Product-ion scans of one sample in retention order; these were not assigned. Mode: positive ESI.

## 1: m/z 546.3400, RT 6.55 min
528.352 Th / 999 | 184.033 Th / 855 | 185.057 Th / 334 | 527.414 Th / 332 | 529.354 Th / 300 | 186.057 Th / 185 | 485.327 Th / 38 | 526.362 Th / 36 | 405.282 Th / 25 | 124.905 Th / 21

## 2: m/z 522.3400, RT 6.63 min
184.073 Th / 999 | 185.077 Th / 372 | 186.078 Th / 263 | 104.107 Th / 44 | 504.336 Th / 32 | 522.346 Th / 24 | 125.000 Th / 14 | 105.110 Th / 10

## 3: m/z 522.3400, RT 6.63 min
504.260 Th / 999 | 183.983 Th / 771 | 184.974 Th / 349 | 185.954 Th / 238 | 503.288 Th / 121 | 502.326 Th / 37 | 124.930 Th / 16 | 486.358 Th / 10

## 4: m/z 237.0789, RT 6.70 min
104.023 Th / 999 | 219.130 Th / 974 | 179.026 Th / 251 | 191.209 Th / 126 | 195.182 Th / 124 | 163.128 Th / 119 | 209.077 Th / 104 | 83.099 Th / 97 | 109.127 Th / 88 | 181.204 Th / 81

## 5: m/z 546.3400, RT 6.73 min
184.073 Th / 999 | 104.107 Th / 424 | 185.077 Th / 342 | 186.078 Th / 233 | 546.346 Th / 203 | 105.110 Th / 136 | 528.335 Th / 97 | 125.000 Th / 23 | 167.980 Th / 23 | 485.203 Th / 23

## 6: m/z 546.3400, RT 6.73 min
528.320 Th / 999 | 527.322 Th / 573 | 529.314 Th / 382 | 184.017 Th / 267 | 185.026 Th / 95 | 526.590 Th / 55 | 186.051 Th / 40 | 485.202 Th / 25 | 403.201 Th / 11

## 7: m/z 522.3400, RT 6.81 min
504.318 Th / 999 | 503.330 Th / 227 | 184.043 Th / 201 | 185.053 Th / 79 | 186.048 Th / 55 | 502.358 Th / 37 | 505.160 Th / 10

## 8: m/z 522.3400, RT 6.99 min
504.289 Th / 999 | 461.158 Th / 207 | 183.989 Th / 140 | 185.005 Th / 70 | 186.113 Th / 58 | 502.308 Th / 40 | 503.529 Th / 36 | 505.305 Th / 10

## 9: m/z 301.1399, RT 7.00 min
240.195 Th / 999 | 283.251 Th / 186 | 241.182 Th / 100 | 245.198 Th / 38 | 193.194 Th / 35 | 187.078 Th / 23 | 284.309 Th / 20 | 213.109 Th / 20 | 199.115 Th / 17 | 229.194 Th / 16

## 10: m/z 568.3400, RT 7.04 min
509.264 Th / 999 | 146.982 Th / 703 | 568.339 Th / 403 | 455.217 Th / 308 | 363.290 Th / 283 | 385.271 Th / 146 | 456.221 Th / 78 | 184.073 Th / 59 | 104.107 Th / 41 | 375.251 Th / 27

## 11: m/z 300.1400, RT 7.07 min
282.135 Th / 999 | 283.181 Th / 908 | 126.122 Th / 510 | 226.117 Th / 473 | 168.101 Th / 454 | 254.199 Th / 361 | 255.252 Th / 356 | 199.092 Th / 340 | 210.094 Th / 324 | 251.954 Th / 300

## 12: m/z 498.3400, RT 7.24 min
184.073 Th / 999 | 185.077 Th / 433 | 186.077 Th / 308 | 498.346 Th / 39 | 104.107 Th / 38 | 480.334 Th / 32 | 125.000 Th / 14 | 105.111 Th / 11

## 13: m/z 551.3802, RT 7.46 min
146.982 Th / 999 | 492.308 Th / 989 | 346.333 Th / 565 | 551.381 Th / 222 | 368.315 Th / 59 | 491.303 Th / 14 | 104.107 Th / 13

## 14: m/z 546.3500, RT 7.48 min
528.278 Th / 999 | 183.987 Th / 311 | 487.199 Th / 310 | 529.270 Th / 140 | 486.209 Th / 72 | 485.531 Th / 14 | 526.930 Th / 12

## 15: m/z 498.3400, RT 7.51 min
184.073 Th / 999 | 104.107 Th / 417 | 185.077 Th / 398 | 186.078 Th / 264 | 498.346 Th / 172 | 105.110 Th / 127 | 480.335 Th / 94 | 315.281 Th / 25 | 125.000 Th / 19 | 314.278 Th / 15

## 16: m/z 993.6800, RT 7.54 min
497.258 Th / 999 | 498.249 Th / 710 | 496.267 Th / 710 | 600.365 Th / 287 | 601.368 Th / 267 | 479.295 Th / 191 | 599.325 Th / 152 | 478.276 Th / 125 | 480.275 Th / 104 | 511.313 Th / 68

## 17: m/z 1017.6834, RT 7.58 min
184.073 Th / 999 | 496.340 Th / 234 | 104.107 Th / 156 | 522.356 Th / 50 | 478.329 Th / 47 | 125.000 Th / 32 | 258.110 Th / 11 | 504.345 Th / 11

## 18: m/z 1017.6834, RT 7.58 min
496.258 Th / 999 | 522.285 Th / 863 | 625.328 Th / 308 | 478.258 Th / 178 | 504.260 Th / 112 | 510.364 Th / 80 | 536.350 Th / 58 | 679.305 Th / 51 | 521.346 Th / 27 | 958.568 Th / 26

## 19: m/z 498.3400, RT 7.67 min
184.073 Th / 999 | 104.107 Th / 454 | 185.077 Th / 397 | 186.078 Th / 331 | 498.346 Th / 203 | 105.110 Th / 150 | 480.336 Th / 86 | 315.280 Th / 34 | 125.000 Th / 29 | 106.110 Th / 20

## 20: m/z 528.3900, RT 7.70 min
184.073 Th / 999 | 104.107 Th / 479 | 455.017 Th / 79 | 232.256 Th / 69 | 343.293 Th / 67 | 250.023 Th / 65 | 272.236 Th / 62 | 136.037 Th / 57

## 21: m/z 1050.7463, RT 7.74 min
184.073 Th / 999 | 104.107 Th / 543 | 529.400 Th / 500 | 522.356 Th / 467 | 511.389 Th / 93 | 504.345 Th / 82 | 523.359 Th / 42 | 530.402 Th / 35 | 258.110 Th / 34 | 125.000 Th / 30

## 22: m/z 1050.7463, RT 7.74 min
529.355 Th / 999 | 522.304 Th / 982 | 625.374 Th / 264 | 632.440 Th / 252 | 511.339 Th / 160 | 504.291 Th / 151 | 536.308 Th / 69 | 543.354 Th / 51 | 528.479 Th / 47 | 523.277 Th / 28

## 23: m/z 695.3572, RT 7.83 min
183.951 Th / 999 | 686.419 Th / 906 | 677.269 Th / 435 | 637.377 Th / 298 | 656.804 Th / 245 | 577.947 Th / 216 | 678.495 Th / 211 | 593.238 Th / 184 | 555.918 Th / 183 | 664.250 Th / 177

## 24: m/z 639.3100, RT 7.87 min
583.248 Th / 999 | 527.186 Th / 272 | 582.246 Th / 222 | 639.312 Th / 167 | 526.183 Th / 132 | 394.090 Th / 77 | 395.091 Th / 68 | 393.087 Th / 53 | 338.027 Th / 30 | 471.123 Th / 25

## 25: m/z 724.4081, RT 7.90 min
637.161 Th / 999 | 638.304 Th / 846 | 659.330 Th / 600 | 660.347 Th / 290 | 669.083 Th / 276 | 665.380 Th / 276 | 724.415 Th / 240 | 397.202 Th / 186 | 716.165 Th / 167 | 696.238 Th / 158

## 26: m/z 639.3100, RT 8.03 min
583.248 Th / 999 | 527.186 Th / 280 | 582.246 Th / 217 | 639.312 Th / 174 | 526.184 Th / 125 | 394.090 Th / 75 | 395.091 Th / 64 | 393.086 Th / 49 | 338.027 Th / 30 | 337.025 Th / 26

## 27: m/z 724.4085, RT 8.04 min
637.428 Th / 999 | 621.309 Th / 707 | 706.416 Th / 611 | 675.406 Th / 572 | 638.330 Th / 520 | 467.497 Th / 451 | 707.412 Th / 440 | 517.390 Th / 420 | 661.368 Th / 411 | 686.573 Th / 395

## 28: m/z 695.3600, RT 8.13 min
610.319 Th / 999 | 677.393 Th / 171 | 365.153 Th / 127 | 644.027 Th / 89 | 676.412 Th / 78 | 678.256 Th / 75 | 621.561 Th / 68 | 639.365 Th / 67 | 623.497 Th / 65 | 635.146 Th / 54

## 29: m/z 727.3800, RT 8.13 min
669.331 Th / 999 | 727.385 Th / 401 | 613.268 Th / 321 | 670.337 Th / 135 | 369.182 Th / 85 | 614.277 Th / 45 | 557.205 Th / 37 | 184.075 Th / 15 | 293.354 Th / 11

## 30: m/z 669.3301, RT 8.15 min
613.268 Th / 999 | 369.182 Th / 967 | 557.206 Th / 524 | 669.331 Th / 515 | 313.120 Th / 282 | 181.026 Th / 166 | 283.109 Th / 104 | 245.094 Th / 71 | 501.144 Th / 37 | 383.198 Th / 35

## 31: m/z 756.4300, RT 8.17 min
669.331 Th / 999 | 613.267 Th / 387 | 369.182 Th / 147 | 557.202 Th / 59 | 184.075 Th / 38 | 678.863 Th / 36 | 517.035 Th / 34 | 529.129 Th / 34 | 727.902 Th / 33 | 191.143 Th / 32

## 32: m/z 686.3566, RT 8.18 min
386.210 Th / 999 | 401.209 Th / 756 | 184.073 Th / 417 | 245.094 Th / 334 | 230.094 Th / 284 | 571.418 Th / 177 | 232.985 Th / 155 | 408.137 Th / 150 | 668.440 Th / 145 | 557.199 Th / 140

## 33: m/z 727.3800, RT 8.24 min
669.331 Th / 999 | 613.267 Th / 374 | 727.385 Th / 340 | 369.182 Th / 71 | 557.212 Th / 45 | 486.125 Th / 36 | 420.916 Th / 33 | 358.116 Th / 33 | 362.450 Th / 31 | 437.483 Th / 31

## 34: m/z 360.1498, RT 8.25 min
311.183 Th / 999 | 343.255 Th / 655 | 344.174 Th / 232 | 342.388 Th / 222 | 350.374 Th / 148 | 341.358 Th / 129 | 299.197 Th / 116 | 229.996 Th / 86 | 235.268 Th / 76 | 113.115 Th / 69

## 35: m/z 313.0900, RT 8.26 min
227.039 Th / 999 | 225.042 Th / 661 | 226.043 Th / 647 | 243.035 Th / 543 | 209.029 Th / 413 | 242.038 Th / 360 | 241.038 Th / 359 | 207.032 Th / 271 | 224.028 Th / 268 | 223.027 Th / 254

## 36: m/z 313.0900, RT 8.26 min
225.092 Th / 999 | 209.020 Th / 837 | 224.097 Th / 445 | 222.987 Th / 322 | 208.047 Th / 267 | 226.991 Th / 241 | 207.004 Th / 201 | 89.062 Th / 125 | 243.102 Th / 114 | 211.014 Th / 110

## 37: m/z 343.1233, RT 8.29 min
325.321 Th / 999 | 283.263 Th / 385 | 285.088 Th / 344 | 245.188 Th / 336 | 177.223 Th / 204 | 208.253 Th / 196 | 136.938 Th / 175 | 308.069 Th / 167 | 301.163 Th / 152 | 293.835 Th / 124

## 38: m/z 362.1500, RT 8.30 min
345.230 Th / 999 | 344.316 Th / 587 | 111.029 Th / 168 | 138.060 Th / 164 | 181.084 Th / 143 | 101.038 Th / 142 | 313.140 Th / 131 | 147.068 Th / 117 | 307.313 Th / 107 | 229.103 Th / 100

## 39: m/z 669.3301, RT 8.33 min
613.268 Th / 999 | 369.182 Th / 955 | 557.206 Th / 530 | 669.331 Th / 505 | 313.120 Th / 274 | 181.026 Th / 151 | 283.109 Th / 109 | 245.094 Th / 68 | 501.143 Th / 36 | 383.198 Th / 36

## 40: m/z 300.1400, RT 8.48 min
283.187 Th / 999 | 264.231 Th / 343 | 281.704 Th / 275 | 272.278 Th / 216 | 240.088 Th / 207 | 258.235 Th / 184 | 129.095 Th / 161 | 208.235 Th / 122 | 168.173 Th / 92 | 151.806 Th / 88

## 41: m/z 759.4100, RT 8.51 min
401.209 Th / 999 | 701.358 Th / 528 | 184.073 Th / 163 | 245.094 Th / 79 | 371.197 Th / 58 | 241.063 Th / 50 | 661.441 Th / 34 | 301.156 Th / 24 | 645.297 Th / 23 | 283.262 Th / 21

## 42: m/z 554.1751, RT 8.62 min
536.291 Th / 999 | 537.381 Th / 874 | 370.982 Th / 356 | 313.184 Th / 315 | 522.365 Th / 226 | 296.237 Th / 216 | 496.261 Th / 189 | 297.124 Th / 173 | 535.275 Th / 173 | 493.998 Th / 154

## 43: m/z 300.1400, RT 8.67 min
282.240 Th / 999 | 283.188 Th / 928 | 236.228 Th / 81 | 242.228 Th / 70 | 122.897 Th / 69 | 245.157 Th / 69 | 254.194 Th / 65 | 71.050 Th / 59 | 253.093 Th / 59 | 114.007 Th / 59

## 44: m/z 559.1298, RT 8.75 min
541.333 Th / 999 | 523.349 Th / 358 | 549.927 Th / 313 | 540.406 Th / 253 | 499.162 Th / 172 | 522.350 Th / 91 | 417.347 Th / 91 | 311.259 Th / 90 | 500.229 Th / 80 | 542.338 Th / 70

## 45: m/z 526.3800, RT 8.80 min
184.073 Th / 999 | 185.077 Th / 386 | 186.078 Th / 286 | 526.379 Th / 57 | 104.107 Th / 54 | 508.367 Th / 51 | 470.119 Th / 22 | 133.086 Th / 17 | 125.000 Th / 15 | 105.110 Th / 14

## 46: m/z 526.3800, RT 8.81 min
508.271 Th / 999 | 183.946 Th / 592 | 184.969 Th / 280 | 185.981 Th / 178 | 509.369 Th / 126 | 327.184 Th / 39 | 506.289 Th / 34 | 470.019 Th / 28 | 466.268 Th / 12 | 124.895 Th / 11

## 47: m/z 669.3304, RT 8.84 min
369.183 Th / 999 | 613.269 Th / 960 | 557.206 Th / 545 | 669.331 Th / 469 | 313.120 Th / 307 | 181.026 Th / 180 | 283.109 Th / 119 | 245.094 Th / 82 | 501.144 Th / 38 | 383.198 Th / 35

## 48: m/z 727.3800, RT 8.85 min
669.332 Th / 999 | 709.333 Th / 658 | 695.348 Th / 326 | 668.622 Th / 211 | 642.236 Th / 180 | 549.571 Th / 175 | 584.465 Th / 167 | 184.212 Th / 159 | 691.841 Th / 157 | 640.715 Th / 155

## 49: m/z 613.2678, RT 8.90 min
313.120 Th / 999 | 557.206 Th / 835 | 613.268 Th / 405 | 369.183 Th / 302 | 283.109 Th / 135 | 501.144 Th / 82 | 245.094 Th / 82 | 181.026 Th / 73 | 227.047 Th / 56 | 189.031 Th / 48

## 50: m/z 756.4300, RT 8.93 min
669.229 Th / 999 | 671.144 Th / 512 | 713.319 Th / 407 | 658.421 Th / 194 | 738.528 Th / 186 | 697.274 Th / 136 | 737.764 Th / 112 | 613.200 Th / 94 | 661.460 Th / 92 | 635.436 Th / 91

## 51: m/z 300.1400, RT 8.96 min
283.247 Th / 999 | 282.343 Th / 351 | 258.074 Th / 107 | 126.001 Th / 78 | 113.155 Th / 76 | 240.080 Th / 67 | 238.179 Th / 62 | 266.147 Th / 55 | 137.136 Th / 50 | 133.000 Th / 47

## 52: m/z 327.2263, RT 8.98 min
309.151 Th / 999 | 251.007 Th / 640 | 285.186 Th / 378 | 267.133 Th / 344 | 253.246 Th / 327 | 132.945 Th / 253 | 291.099 Th / 176 | 235.221 Th / 157 | 123.062 Th / 147 | 136.989 Th / 143

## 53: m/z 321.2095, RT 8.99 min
303.200 Th / 999 | 263.161 Th / 170 | 261.171 Th / 114 | 265.153 Th / 83 | 285.252 Th / 81 | 151.082 Th / 76 | 191.144 Th / 74 | 217.224 Th / 67 | 277.269 Th / 66 | 289.285 Th / 64

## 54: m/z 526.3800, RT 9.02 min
184.073 Th / 999 | 104.107 Th / 397 | 185.077 Th / 382 | 526.377 Th / 301 | 186.078 Th / 245 | 105.110 Th / 125 | 508.366 Th / 121 | 507.365 Th / 21 | 258.110 Th / 17 | 106.110 Th / 15

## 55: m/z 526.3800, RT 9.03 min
507.305 Th / 999 | 508.226 Th / 618 | 183.981 Th / 278 | 184.970 Th / 92 | 185.955 Th / 37 | 506.398 Th / 34

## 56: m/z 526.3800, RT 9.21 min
184.073 Th / 999 | 104.107 Th / 459 | 185.077 Th / 369 | 526.377 Th / 353 | 186.078 Th / 292 | 105.110 Th / 159 | 508.366 Th / 138 | 343.311 Th / 20 | 259.114 Th / 14 | 342.309 Th / 11

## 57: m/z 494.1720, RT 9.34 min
476.264 Th / 999 | 477.361 Th / 279 | 475.345 Th / 145 | 485.123 Th / 144 | 434.289 Th / 94 | 436.240 Th / 92 | 458.259 Th / 88 | 462.278 Th / 82 | 358.142 Th / 73 | 448.195 Th / 56

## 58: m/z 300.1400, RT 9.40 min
283.102 Th / 999 | 282.319 Th / 772 | 240.244 Th / 258 | 182.114 Th / 146 | 265.153 Th / 146 | 284.147 Th / 142 | 136.992 Th / 114 | 258.199 Th / 105 | 138.084 Th / 104 | 107.085 Th / 94

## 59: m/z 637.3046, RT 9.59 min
581.210 Th / 999 | 393.085 Th / 656 | 525.155 Th / 236 | 337.020 Th / 223 | 469.085 Th / 160 | 413.053 Th / 68 | 449.216 Th / 57 | 307.096 Th / 43 | 363.165 Th / 43 | 371.141 Th / 26

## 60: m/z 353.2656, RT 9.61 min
335.327 Th / 999 | 230.260 Th / 889 | 123.157 Th / 481 | 151.022 Th / 408 | 265.160 Th / 305 | 165.183 Th / 279 | 193.130 Th / 268 | 109.085 Th / 268 | 317.380 Th / 249 | 111.087 Th / 216

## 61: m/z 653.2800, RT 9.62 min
597.220 Th / 999 | 653.283 Th / 921 | 541.157 Th / 296 | 329.097 Th / 77 | 409.064 Th / 62 | 385.160 Th / 36 | 99.026 Th / 12 | 485.095 Th / 10

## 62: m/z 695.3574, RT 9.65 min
695.348 Th / 999 | 677.453 Th / 608 | 637.360 Th / 306 | 678.391 Th / 212 | 457.209 Th / 185 | 397.173 Th / 165 | 676.427 Th / 154 | 597.319 Th / 147 | 453.258 Th / 138 | 609.794 Th / 125

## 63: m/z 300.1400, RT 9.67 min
283.202 Th / 999 | 282.192 Th / 836 | 240.135 Th / 332 | 258.917 Th / 229 | 255.151 Th / 214 | 268.288 Th / 161 | 168.146 Th / 148 | 97.031 Th / 141 | 207.818 Th / 132 | 254.106 Th / 124

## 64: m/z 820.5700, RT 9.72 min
650.301 Th / 999 | 183.953 Th / 901 | 720.364 Th / 799 | 770.399 Th / 285 | 802.464 Th / 171 | 788.501 Th / 111 | 496.241 Th / 70 | 820.575 Th / 59 | 735.009 Th / 54 | 714.218 Th / 42

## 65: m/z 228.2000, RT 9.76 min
211.144 Th / 999 | 193.130 Th / 998 | 175.111 Th / 406 | 210.166 Th / 141 | 97.084 Th / 41 | 109.050 Th / 30 | 151.086 Th / 29 | 95.048 Th / 24 | 193.932 Th / 19 | 211.804 Th / 18

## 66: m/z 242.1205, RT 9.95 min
224.137 Th / 999 | 225.061 Th / 957 | 182.110 Th / 734 | 183.190 Th / 340 | 196.123 Th / 315 | 197.084 Th / 286 | 206.091 Th / 265 | 164.050 Th / 228 | 200.047 Th / 220 | 197.975 Th / 206

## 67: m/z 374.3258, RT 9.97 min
374.321 Th / 999 | 128.954 Th / 248 | 125.041 Th / 201 | 185.870 Th / 190 | 264.894 Th / 187 | 265.161 Th / 182 | 174.098 Th / 179 | 303.348 Th / 163 | 136.958 Th / 163

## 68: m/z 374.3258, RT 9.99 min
357.137 Th / 999 | 356.148 Th / 473 | 358.066 Th / 461 | 314.157 Th / 248 | 339.184 Th / 151 | 286.147 Th / 122 | 315.055 Th / 110 | 122.990 Th / 102 | 255.130 Th / 94 | 289.048 Th / 92

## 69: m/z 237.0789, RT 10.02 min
104.028 Th / 999 | 219.256 Th / 818 | 179.002 Th / 752 | 177.129 Th / 657 | 137.045 Th / 475 | 171.092 Th / 339 | 195.187 Th / 308 | 195.854 Th / 302 | 134.907 Th / 216 | 191.131 Th / 212

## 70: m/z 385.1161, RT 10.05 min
163.060 Th / 999 | 281.051 Th / 250 | 181.071 Th / 175 | 299.062 Th / 164 | 149.045 Th / 96 | 237.079 Th / 50 | 297.046 Th / 46 | 385.117 Th / 36 | 147.066 Th / 23 | 133.050 Th / 13

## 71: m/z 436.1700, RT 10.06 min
239.076 Th / 999 | 237.079 Th / 816 | 238.080 Th / 300 | 163.060 Th / 144 | 165.057 Th / 59 | 387.115 Th / 42 | 164.060 Th / 26 | 313.095 Th / 26 | 283.051 Th / 21 | 333.023 Th / 20

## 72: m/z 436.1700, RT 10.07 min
387.075 Th / 999 | 419.077 Th / 224 | 239.107 Th / 166 | 237.042 Th / 100 | 386.297 Th / 81 | 418.443 Th / 73 | 238.185 Th / 42 | 417.491 Th / 21 | 385.358 Th / 10

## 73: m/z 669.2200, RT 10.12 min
328.835 Th / 999 | 613.266 Th / 941 | 369.182 Th / 539 | 499.080 Th / 336 | 311.742 Th / 239 | 350.764 Th / 238 | 634.235 Th / 213 | 557.214 Th / 209 | 298.240 Th / 197 | 639.165 Th / 197

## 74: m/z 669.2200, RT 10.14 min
582.322 Th / 999 | 651.179 Th / 428 | 613.215 Th / 386 | 583.754 Th / 171 | 609.177 Th / 161 | 611.176 Th / 129 | 584.509 Th / 122 | 581.421 Th / 108 | 533.156 Th / 103 | 571.295 Th / 94

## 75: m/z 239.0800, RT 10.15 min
221.044 Th / 999 | 132.969 Th / 480 | 177.096 Th / 217 | 112.990 Th / 171 | 89.058 Th / 160 | 180.964 Th / 156 | 197.226 Th / 138 | 193.034 Th / 119 | 123.126 Th / 117 | 203.075 Th / 114

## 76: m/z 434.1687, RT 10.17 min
385.026 Th / 999 | 237.037 Th / 290 | 416.936 Th / 279 | 415.177 Th / 22 | 311.200 Th / 13 | 415.778 Th / 10

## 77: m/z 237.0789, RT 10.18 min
219.143 Th / 999 | 104.025 Th / 608 | 179.129 Th / 338 | 121.036 Th / 323 | 177.027 Th / 232 | 195.093 Th / 184 | 181.092 Th / 159 | 182.116 Th / 131 | 205.210 Th / 125 | 159.098 Th / 118

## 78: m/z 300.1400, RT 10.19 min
283.233 Th / 999 | 282.250 Th / 741 | 254.182 Th / 179 | 177.187 Th / 102 | 241.080 Th / 88 | 240.235 Th / 88 | 206.873 Th / 85 | 114.121 Th / 85 | 128.089 Th / 83 | 169.079 Th / 82

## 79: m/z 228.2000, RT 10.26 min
193.066 Th / 999 | 211.078 Th / 991 | 175.059 Th / 391 | 210.131 Th / 170 | 97.068 Th / 40 | 151.028 Th / 30 | 109.019 Th / 27 | 95.081 Th / 26 | 111.058 Th / 21 | 128.963 Th / 19

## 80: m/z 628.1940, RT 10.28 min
184.073 Th / 999 | 133.086 Th / 150 | 244.154 Th / 125 | 328.835 Th / 85 | 102.092 Th / 83 | 439.258 Th / 57 | 610.427 Th / 53 | 588.936 Th / 53 | 236.987 Th / 51 | 180.842 Th / 45

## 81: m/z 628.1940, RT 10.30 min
371.100 Th / 999 | 610.582 Th / 994 | 611.471 Th / 919 | 593.243 Th / 456 | 184.119 Th / 422 | 223.108 Th / 420 | 609.643 Th / 376 | 415.358 Th / 370 | 445.163 Th / 368 | 543.201 Th / 245

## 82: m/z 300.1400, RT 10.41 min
283.140 Th / 999 | 282.234 Th / 935 | 240.153 Th / 513 | 264.221 Th / 423 | 241.129 Th / 299 | 168.066 Th / 263 | 254.177 Th / 195 | 114.992 Th / 180 | 256.305 Th / 154 | 236.810 Th / 138

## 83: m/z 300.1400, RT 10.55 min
283.176 Th / 999 | 282.071 Th / 572 | 240.868 Th / 270 | 171.143 Th / 221 | 265.282 Th / 220 | 99.108 Th / 195 | 168.057 Th / 178 | 254.025 Th / 153 | 167.075 Th / 141 | 214.220 Th / 133

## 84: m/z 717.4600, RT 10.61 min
184.073 Th / 999 | 191.143 Th / 999 | 135.080 Th / 130 | 149.096 Th / 80 | 185.076 Th / 66 | 609.609 Th / 52 | 161.845 Th / 46 | 172.932 Th / 44 | 350.656 Th / 44 | 256.726 Th / 43

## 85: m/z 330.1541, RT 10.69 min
330.155 Th / 999 | 186.058 Th / 120 | 145.104 Th / 73 | 258.097 Th / 13

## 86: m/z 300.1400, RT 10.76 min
283.146 Th / 999 | 282.236 Th / 274 | 217.893 Th / 175 | 272.123 Th / 168 | 152.185 Th / 151 | 264.230 Th / 138 | 183.894 Th / 108 | 126.837 Th / 108 | 265.292 Th / 81 | 226.120 Th / 80

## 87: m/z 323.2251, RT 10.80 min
323.229 Th / 999 | 305.223 Th / 342 | 263.241 Th / 130 | 287.316 Th / 66 | 265.153 Th / 54 | 262.330 Th / 48 | 281.173 Th / 47 | 277.221 Th / 39 | 291.303 Th / 35 | 175.014 Th / 33

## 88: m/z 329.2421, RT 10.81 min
311.319 Th / 999 | 255.169 Th / 483 | 312.332 Th / 456 | 268.223 Th / 444 | 197.126 Th / 302 | 250.979 Th / 210 | 183.111 Th / 195 | 253.179 Th / 171 | 186.202 Th / 154 | 137.071 Th / 141

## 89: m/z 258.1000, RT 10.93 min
241.128 Th / 999 | 240.107 Th / 478 | 212.182 Th / 289 | 160.090 Th / 193 | 239.232 Th / 137 | 167.927 Th / 126 | 106.075 Th / 122 | 198.046 Th / 121 | 153.076 Th / 86 | 141.052 Th / 82

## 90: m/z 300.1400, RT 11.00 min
282.125 Th / 999 | 283.065 Th / 810 | 258.144 Th / 154 | 241.102 Th / 151 | 240.127 Th / 130 | 114.086 Th / 129 | 200.130 Th / 116 | 202.121 Th / 113 | 253.974 Th / 112 | 179.173 Th / 101

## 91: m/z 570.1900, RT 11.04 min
520.988 Th / 999 | 373.045 Th / 261 | 371.113 Th / 109 | 553.357 Th / 71 | 372.085 Th / 53 | 552.449 Th / 39 | 505.088 Th / 24 | 485.171 Th / 18 | 518.964 Th / 13 | 357.042 Th / 13

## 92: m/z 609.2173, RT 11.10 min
591.370 Th / 999 | 592.332 Th / 420 | 549.346 Th / 254 | 590.349 Th / 248 | 523.989 Th / 185 | 473.064 Th / 173 | 551.239 Th / 147 | 600.259 Th / 117 | 535.256 Th / 117 | 563.201 Th / 105

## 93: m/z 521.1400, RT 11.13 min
504.971 Th / 999 | 282.951 Th / 302 | 280.924 Th / 237 | 503.327 Th / 158 | 502.363 Th / 144 | 281.946 Th / 100 | 298.972 Th / 56 | 301.094 Th / 40 | 300.084 Th / 37 | 417.044 Th / 28

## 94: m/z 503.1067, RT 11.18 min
149.045 Th / 999 | 281.051 Th / 961 | 299.061 Th / 559 | 415.037 Th / 521 | 344.976 Th / 389 | 147.066 Th / 334 | 326.966 Th / 303 | 221.084 Th / 284 | 341.017 Th / 248 | 359.029 Th / 151

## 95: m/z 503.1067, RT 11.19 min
281.066 Th / 999 | 415.043 Th / 307 | 299.079 Th / 141 | 485.404 Th / 138 | 220.993 Th / 129 | 341.066 Th / 95 | 486.308 Th / 47 | 443.145 Th / 39 | 471.447 Th / 31 | 484.423 Th / 29

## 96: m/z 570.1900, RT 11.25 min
521.150 Th / 999 | 553.321 Th / 957 | 371.119 Th / 380 | 373.022 Th / 378 | 552.214 Th / 228 | 520.438 Th / 160 | 484.966 Th / 140 | 535.120 Th / 125 | 511.157 Th / 117 | 551.225 Th / 114

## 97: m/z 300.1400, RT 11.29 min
283.109 Th / 999 | 282.131 Th / 603 | 225.101 Th / 333 | 240.213 Th / 261 | 208.117 Th / 183 | 222.145 Th / 178 | 254.171 Th / 152 | 257.952 Th / 151 | 255.131 Th / 145 | 201.026 Th / 120

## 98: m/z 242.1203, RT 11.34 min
182.181 Th / 999 | 225.224 Th / 680 | 221.174 Th / 265 | 153.999 Th / 251 | 236.901 Th / 109 | 223.091 Th / 105 | 208.938 Th / 103 | 169.140 Th / 100 | 212.006 Th / 94 | 183.136 Th / 87

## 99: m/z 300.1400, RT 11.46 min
283.166 Th / 999 | 282.304 Th / 759 | 240.276 Th / 158 | 243.261 Th / 154 | 254.189 Th / 126 | 257.265 Th / 124 | 272.273 Th / 100 | 242.166 Th / 89 | 135.146 Th / 70 | 241.203 Th / 70

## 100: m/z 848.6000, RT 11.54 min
748.443 Th / 999 | 678.420 Th / 887 | 184.010 Th / 807 | 830.514 Th / 343 | 798.524 Th / 253 | 816.512 Th / 208 | 763.390 Th / 177 | 789.417 Th / 102 | 831.453 Th / 63 | 812.674 Th / 60

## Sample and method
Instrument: LTQ Velos ETD
Run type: pooled QC
Method: LC-MS/MS lipidomics positive mode
Project: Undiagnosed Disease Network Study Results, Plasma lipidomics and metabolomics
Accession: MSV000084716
